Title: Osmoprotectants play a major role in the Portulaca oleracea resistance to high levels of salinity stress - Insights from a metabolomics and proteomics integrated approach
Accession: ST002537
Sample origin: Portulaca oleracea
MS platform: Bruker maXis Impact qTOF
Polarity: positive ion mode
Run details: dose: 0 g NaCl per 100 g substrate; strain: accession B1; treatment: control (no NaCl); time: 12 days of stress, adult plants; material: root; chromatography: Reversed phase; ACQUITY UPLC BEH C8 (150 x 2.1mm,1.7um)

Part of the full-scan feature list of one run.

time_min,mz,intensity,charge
3.55,372.3,9.4e2,-
3.55,354.3,8.8e2,-
3.56,409.4,1.1e3,-
3.56,293.2,1.3e3,-
3.58,327.2,1.7e3,-
3.58,339.3,1.0e3,-
3.58,735.6,8.3e2,-
3.59,301.1,1.8e3,-
3.59,308.2,9.2e2,-
3.60,295.3,9.3e2,-
3.60,700.5,8.8e2,-
3.61,848.5,1.2e3,1
3.61,836.3,9.3e2,-
3.61,758.9,1.1e3,-
3.61,796.5,1.1e3,-
3.61,808.6,1.0e3,-
3.62,916.5,2.0e3,-
3.62,809.6,1.2e3,-
3.62,486.3,1.1e3,-
3.62,896.6,8.2e2,-
3.63,926.2,1.2e3,-
3.63,359.3,1.1e3,-
3.63,742.5,8.4e2,-
3.64,286.1,8.5e2,-
3.64,810.1,8.2e2,-
3.64,430.9,8.1e2,-
3.65,734.6,1.2e3,-
3.65,362.9,1.1e3,-
3.65,664.5,9.2e2,-
3.66,297.9,2.1e3,-
3.66,1522.0,2.0e3,-
3.66,962.7,1.7e3,1
3.66,772.6,1.5e3,1
3.66,523.9,1.4e3,-
3.66,336.9,1.4e3,-
3.66,295.9,1.3e3,-
3.66,923.0,1.2e3,-
3.66,509.8,1.1e3,-
3.66,1223.0,1.1e3,-
3.66,320.9,1.1e3,-
